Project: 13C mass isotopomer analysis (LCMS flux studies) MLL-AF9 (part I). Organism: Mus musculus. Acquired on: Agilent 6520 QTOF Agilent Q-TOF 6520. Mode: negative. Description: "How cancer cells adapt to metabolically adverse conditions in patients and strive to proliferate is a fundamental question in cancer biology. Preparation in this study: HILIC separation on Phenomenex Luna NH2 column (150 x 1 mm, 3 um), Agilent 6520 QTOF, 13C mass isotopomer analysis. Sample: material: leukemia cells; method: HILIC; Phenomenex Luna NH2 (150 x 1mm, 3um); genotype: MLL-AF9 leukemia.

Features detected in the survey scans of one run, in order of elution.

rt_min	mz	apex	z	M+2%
26.62	634.255	2.2e3	-	-
26.62	754.373	2.0e3	-	-
26.62	727.353	1.9e3	1	-
26.62	502.258	1.6e3	-	-
26.62	789.355	1.6e3	-	-
26.62	949.432	1.4e3	-	-
26.62	947.437	1.4e3	-	-
26.62	859.398	1.2e3	1	95
26.64	689.349	3.0e3	1	-
26.64	675.340	1.9e3	-	-
26.64	891.405	1.3e3	-	-
26.64	805.348	1.3e3	-	-
26.66	837.422	2.9e3	-	-
26.66	249.032	2.1e3	-	-
26.66	698.342	1.4e3	-	-
26.66	932.433	1.3e3	-	-
26.67	679.335	2.1e3	-	-
26.67	531.285	1.9e3	-	-
26.67	477.260	1.5e3	-	-
26.67	976.310	1.4e3	-	-
26.67	874.403	1.4e3	-	-
26.67	487.648	1.4e3	-	-
26.69	929.432	2.1e3	-	-
26.69	330.974	1.8e3	-	-
26.69	875.400	1.8e3	1	-
26.71	500.656	3.3e3	2	-
26.71	663.343	3.1e3	-	-
26.71	315.253	3.1e3	-	-
26.71	1002.327	2.7e3	1	-
26.71	351.229	2.4e3	-	-
26.71	635.352	1.9e3	-	-
26.71	791.352	1.7e3	-	-
26.71	965.419	1.4e3	-	-
26.72	273.153	4.1e3	-	-
26.72	697.343	2.8e3	-	-
26.72	753.375	2.7e3	-	-
26.72	199.169	1.3e3	-	-
26.72	712.337	1.2e3	-	-
26.74	236.177	5.3e3	-	-
26.74	501.264	3.6e3	-	-
26.74	873.407	1.9e3	-	-
26.74	931.426	1.9e3	1	56
26.74	620.295	1.5e3	-	-
26.76	489.273	3.5e3	-	-
26.76	525.663	2.2e3	2	-
26.76	699.348	2.1e3	-	-
26.76	513.664	2.0e3	2	-
26.76	380.976	1.9e3	-	-
26.76	1028.335	1.9e3	-	-
26.76	693.347	1.7e3	-	-
26.76	121.033	1.4e3	-	-
26.76	444.972	1.3e3	-	-
26.77	501.662	5.0e3	2	-
26.77	1052.338	2.1e3	1	39
26.77	514.288	1.5e3	-	-
26.77	518.274	1.3e3	-	-
26.79	487.280	5.3e3	-	-
26.79	470.254	4.8e3	-	-
26.79	1004.338	4.4e3	1	-
26.79	513.293	3.6e3	-	-
26.79	94.037	1.3e3	-	-
26.79	847.388	1.2e3	-	-
26.81	494.969	1.7e3	-	-
26.81	504.269	1.5e3	-	-
26.81	260.914	1.3e3	-	-
26.82	488.270	2.2e3	-	-
26.82	502.251	2.0e3	-	-
26.82	729.353	1.4e3	-	-
26.82	616.232	1.3e3	-	-
26.86	455.132	3.8e3	1	48
26.86	515.675	1.9e3	-	-
26.86	562.121	1.9e3	-	-
26.86	490.272	1.4e3	-	-
26.86	680.332	1.3e3	-	-
26.87	227.200	4.2e3	1	-
26.87	393.029	2.5e3	-	-
26.87	458.220	2.4e3	-	-
26.87	679.221	2.0e3	-	-
26.87	429.006	1.7e3	-	-
26.87	446.019	1.6e3	-	-
26.87	544.966	1.6e3	-	-
26.87	500.269	1.4e3	-	-
26.89	503.272	4.1e3	-	-
26.89	267.169	2.5e3	-	-
26.89	303.146	1.7e3	-	-
26.89	445.229	1.4e3	-	-
26.89	431.174	1.3e3	-	-
26.89	317.038	1.3e3	-	-
26.91	353.012	3.2e3	-	-
26.91	241.215	3.2e3	-	-
26.91	499.278	2.3e3	-	-
26.91	516.276	2.0e3	-	-
26.91	403.184	1.3e3	-	-
26.92	517.269	2.8e3	-	-
26.92	279.230	2.0e3	-	-
26.92	253.216	1.8e3	-	-
26.92	236.176	1.8e3	-	-
26.92	594.961	1.7e3	-	-
26.94	223.027	5.0e3	1	-
26.94	239.058	4.7e3	-	-
26.94	403.045	2.0e3	-	-
26.96	529.286	3.4e3	-	-
26.96	665.329	2.1e3	-	-
26.96	531.285	2.0e3	-	-
26.96	425.071	1.8e3	-	-
26.96	545.287	1.8e3	-	-
26.96	474.231	1.7e3	-	-
26.96	707.362	1.2e3	-	-
26.97	358.155	1.9e3	-	-
26.97	505.270	1.9e3	-	-
26.97	446.231	1.8e3	-	-
26.97	644.957	1.3e3	-	-
26.97	374.142	1.2e3	-	-
26.99	515.279	4.1e3	-	-
26.99	472.247	2.9e3	-	-
26.99	415.176	1.6e3	-	-
27.01	271.156	3.5e3	-	-
27.01	502.256	2.2e3	-	-
27.01	488.264	2.0e3	-	-
27.01	417.183	1.6e3	-	-
27.01	328.168	1.4e3	-	-
27.01	261.054	1.2e3	-	-
27.02	281.247	5.1e3	1	-
27.02	293.176	3.4e3	-	-
27.02	486.249	2.5e3	-	-
27.02	372.132	1.7e3	-	-
27.02	330.079	1.6e3	-	-
27.02	422.109	1.5e3	-	-
27.02	351.217	1.2e3	-	-
27.04	249.159	4.7e3	1	-
27.04	460.229	2.0e3	-	-
27.04	530.290	1.4e3	-	-
27.06	314.904	1.6e3	-	-
27.06	149.009	1.4e3	-	-
27.06	477.255	1.2e3	-	-
27.07	347.106	4.7e3	-	-
27.07	425.054	3.5e3	1	-
27.07	463.036	3.0e3	1	-
27.07	331.103	2.7e3	-	-
27.07	332.914	2.5e3	-	-
27.07	274.050	2.1e3	-	-
27.07	460.224	1.7e3	-	-
27.07	543.286	1.6e3	-	-
27.07	417.188	1.4e3	-	-
27.07	195.031	1.4e3	-	-
27.07	401.195	1.4e3	-	-
27.07	299.077	1.4e3	-	-
27.07	389.125	1.3e3	-	-
27.07	694.956	1.3e3	-	-
27.07	329.920	1.3e3	-	-
27.09	269.247	2.4e3	-	-
27.09	388.130	2.2e3	-	-
27.09	458.226	1.9e3	-	-
27.09	449.036	1.9e3	-	-
27.09	307.193	1.7e3	-	-
27.09	424.063	1.7e3	-	-
27.09	431.175	1.3e3	-	-
27.11	650.143	1.6e3	-	-
27.11	397.011	1.5e3	-	-
27.12	477.063	1.8e3	-	-
27.12	497.283	1.7e3	-	-
27.12	421.076	1.6e3	-	-
27.12	504.269	1.3e3	-	-
27.14	273.152	1.5e3	-	-
27.14	331.919	1.4e3	-	-
27.14	420.083	1.3e3	-	-
27.16	635.350	1.6e3	-	-
27.16	174.957	1.3e3	-	-
27.17	654.103	1.6e3	-	-
27.21	587.105	2.8e3	1	-
27.21	513.069	2.4e3	1	83
27.22	347.089	5.8e3	-	-
27.22	484.137	1.8e3	-	-
27.22	599.096	1.6e3	-	-
27.24	525.124	2.9e3	-	-
27.24	371.087	1.6e3	-	-
27.26	387.061	4.8e3	1	-
27.26	349.086	2.4e3	-	-
27.26	649.208	2.3e3	-	-
27.26	623.087	1.6e3	-	-
27.26	559.175	1.4e3	-	-
27.26	260.916	1.3e3	-	-
27.27	537.042	1.8e3	-	-
27.27	651.198	1.5e3	-	-
27.27	174.955	1.3e3	-	-
27.31	399.056	4.5e3	-	-
27.31	483.134	3.6e3	1	26
27.31	289.069	1.7e3	-	-
27.32	569.095	2.7e3	1	-
27.32	945.004	2.3e3	-	-
27.34	966.515	3.8e3	2	-
27.34	482.249	1.6e3	2	-
27.34	471.760	1.6e3	-	-
27.36	345.076	3.3e3	-	-
27.36	944.519	3.3e3	-	-
27.36	931.494	2.8e3	2	-
27.36	917.511	1.5e3	-	-
27.36	493.107	1.4e3	-	-
27.37	343.085	2.7e3	1	-
27.37	978.514	1.4e3	2	-
27.37	504.096	1.4e3	-	-
27.37	748.519	1.3e3	-	-
27.39	525.132	4.0e3	1	20
27.39	784.510	1.5e3	-	-
27.41	943.529	3.2e3	-	-
27.41	957.249	2.8e3	1	56
27.42	458.233	1.7e3	-	-
27.42	1141.581	1.7e3	-	-
27.44	311.113	5.9e3	1	-
27.44	897.283	4.1e3	1	40
27.44	659.496	1.7e3	-	-
27.46	819.307	4.8e3	1	39
27.46	451.160	4.3e3	-	-
27.46	452.160	2.1e3	1	-
27.46	463.145	1.8e3	1	-
27.46	793.309	1.7e3	1	56
27.46	941.513	1.7e3	-	-
27.46	916.502	1.5e3	-	-
27.46	986.503	1.4e3	2	-
27.47	1140.075	3.5e3	2	-
27.47	311.162	3.2e3	-	-
27.47	425.057	1.9e3	-	-
27.47	602.233	1.7e3	-	-
27.47	966.007	1.6e3	-	-
27.49	965.511	3.0e3	-	-
27.49	463.140	1.5e3	-	-
27.49	953.508	1.4e3	2	-
27.49	457.746	1.3e3	-	-
27.51	463.264	1.3e3	-	-
27.54	915.500	2.9e3	-	-
27.54	392.289	1.9e3	-	-
27.54	471.762	1.4e3	-	-
27.56	589.384	1.3e3	-	-
27.57	663.458	3.0e3	-	-
27.57	609.054	2.8e3	1	32
27.57	347.087	1.8e3	-	-
27.59	607.055	4.0e3	-	-
27.59	473.078	2.0e3	-	-
27.59	289.063	1.9e3	-	-
27.59	621.439	1.8e3	-	-
27.59	422.106	1.4e3	-	-
27.61	481.166	3.2e3	-	-
27.61	621.115	3.1e3	1	-
27.61	480.105	2.6e3	-	-
27.61	423.091	2.2e3	-	-
27.61	601.116	1.8e3	-	-
27.61	261.057	1.6e3	-	-
27.61	405.032	1.5e3	-	-
27.61	615.401	1.4e3	-	-
27.62	617.120	4.4e3	1	-
27.62	419.083	4.1e3	1	-
27.62	271.155	3.6e3	-	-
27.62	459.062	2.7e3	-	-
27.62	259.920	2.5e3	-	-
27.62	623.100	2.2e3	-	-
27.62	400.053	2.1e3	-	-
27.62	724.500	1.6e3	-	-
27.62	425.087	1.3e3	-	-
27.62	674.122	1.3e3	-	-
27.62	502.249	1.3e3	-	-
27.62	390.128	1.3e3	-	-
27.64	619.433	5.6e3	1	-
27.64	330.918	3.9e3	1	48
27.64	293.178	2.3e3	-	-
27.64	274.051	2.0e3	-	-
27.64	608.058	1.9e3	-	-
27.64	276.930	1.8e3	-	-
27.64	249.973	1.6e3	-	-
27.64	651.471	1.5e3	-	-
27.64	389.119	1.3e3	-	-
27.66	688.491	4.9e3	1	21
27.66	599.109	4.7e3	1	-
27.66	471.258	3.2e3	-	-
27.66	457.244	2.6e3	-	-
27.66	650.471	2.1e3	-	-
27.66	273.153	1.6e3	-	-
27.67	345.085	3.9e3	-	-
27.67	713.062	3.5e3	1	-
27.67	619.128	2.8e3	-	-
27.67	360.137	1.4e3	-	-
27.67	482.248	1.3e3	-	-
27.69	329.092	1.8e3	-	-
27.69	664.462	1.3e3	-	-
27.71	271.157	3.5e3	-	-
27.71	211.078	3.4e3	-	-
27.71	765.529	3.2e3	-	-
27.71	312.907	2.1e3	-	-
27.71	260.918	2.0e3	-	-
27.71	773.519	1.7e3	-	-
27.71	661.496	1.6e3	-	-
27.71	330.079	1.4e3	-	-
27.71	195.031	1.4e3	-	-
27.72	739.508	4.1e3	-	-
27.72	261.054	1.7e3	-	-
27.72	798.528	1.3e3	-	-
27.74	734.496	5.7e3	1	15
27.74	862.551	4.4e3	-	-
27.74	671.137	3.2e3	1	-
27.74	458.239	1.6e3	-	-
27.74	979.521	1.3e3	1	-
27.76	820.566	1.9e3	-	-
27.77	613.158	4.5e3	1	45
27.77	289.062	2.2e3	-	-
27.77	248.043	1.3e3	-	-
27.79	671.464	5.2e3	-	-
27.79	134.893	2.4e3	-	-
27.81	695.461	1.4e3	1	-
27.81	458.235	1.4e3	-	-
27.81	965.513	1.3e3	-	-
27.82	343.085	1.8e3	-	-
27.82	621.126	1.4e3	-	-
27.84	543.128	2.8e3	-	-
27.84	731.105	1.7e3	-	-
27.84	778.549	1.4e3	-	-
27.84	643.116	1.2e3	-	-
27.86	763.523	3.5e3	-	-
27.86	820.550	1.9e3	-	-
27.87	261.058	1.4e3	-	-
27.87	504.097	1.4e3	-	-
27.89	581.083	5.1e3	-	-
27.89	763.171	2.9e3	1	35
27.89	960.022	2.3e3	-	-
27.89	585.109	1.4e3	-	-
27.91	818.472	2.5e3	1	-
27.91	787.080	2.4e3	-	-
27.91	946.512	1.6e3	-	-
27.91	997.013	1.5e3	-	-
27.91	1142.084	1.3e3	-	-
27.91	966.516	1.3e3	2	-
27.92	339.198	2.3e3	-	-
27.94	467.128	3.5e3	-	-
27.94	823.547	2.0e3	-	-
27.94	820.538	2.0e3	-	-
27.94	673.125	1.9e3	1	52
27.96	719.173	4.9e3	-	-
27.96	945.514	2.7e3	2	-
27.96	312.170	1.3e3	-	-
27.96	778.540	1.2e3	-	-
27.96	913.559	1.2e3	-	-
27.97	871.569	4.7e3	-	-
27.97	437.267	2.3e3	-	-
27.97	545.121	2.3e3	-	-
27.97	661.503	1.7e3	-	-
27.99	821.557	5.9e3	-	-
27.99	465.274	1.3e3	-	-
28.01	311.167	5.9e3	-	-
28.01	543.135	3.8e3	-	-
28.01	471.255	2.1e3	-	-
28.01	459.017	1.3e3	-	-
28.02	743.165	3.9e3	-	-
28.02	742.168	3.2e3	-	-
28.02	726.449	2.6e3	-	-
28.02	791.169	2.6e3	1	-
28.02	561.254	2.1e3	-	-
28.02	873.581	1.3e3	-	-
28.04	720.173	3.1e3	-	-
28.04	525.105	1.9e3	-	-
28.04	911.566	1.5e3	-	-
28.04	853.138	1.4e3	1	-
28.06	789.082	2.4e3	1	-
28.06	711.462	1.9e3	-	-
28.06	463.281	1.8e3	-	-
28.06	531.086	1.7e3	-	-
28.07	741.168	5.7e3	-	-
28.07	541.162	4.5e3	1	-
28.07	751.459	4.2e3	1	-
28.07	529.079	2.6e3	-	-
28.07	872.572	2.5e3	1	-
28.07	744.165	2.2e3	1	-
28.07	779.496	1.7e3	1	-
28.09	737.177	5.5e3	1	-
28.09	543.139	4.7e3	-	-
28.11	835.118	5.0e3	1	-
28.11	848.555	4.5e3	-	-
28.11	545.128	2.8e3	-	-
28.11	546.130	1.7e3	-	-
28.11	531.074	1.4e3	-	-
28.12	725.448	5.7e3	-	-
28.12	544.134	2.8e3	-	-
28.12	721.171	1.8e3	-	-
28.12	249.974	1.4e3	-	-
28.14	834.121	4.2e3	-	-
28.14	909.255	2.1e3	-	-
28.14	286.099	1.4e3	-	-
28.14	852.141	1.4e3	-	-
28.16	793.176	2.9e3	-	-
28.16	868.497	2.2e3	1	-
28.16	727.444	1.7e3	-	-
28.16	594.147	1.3e3	-	-
28.17	345.080	2.5e3	-	-
28.17	753.466	2.2e3	-	-
28.17	885.545	2.0e3	-	-
28.17	419.253	1.5e3	-	-
28.19	791.192	2.6e3	-	-
28.21	777.520	1.2e3	-	-
28.22	844.494	5.1e3	-	-
28.22	997.016	1.6e3	-	-
28.22	594.155	1.3e3	-	-
28.22	870.495	1.3e3	-	-
28.24	541.154	1.4e3	-	-
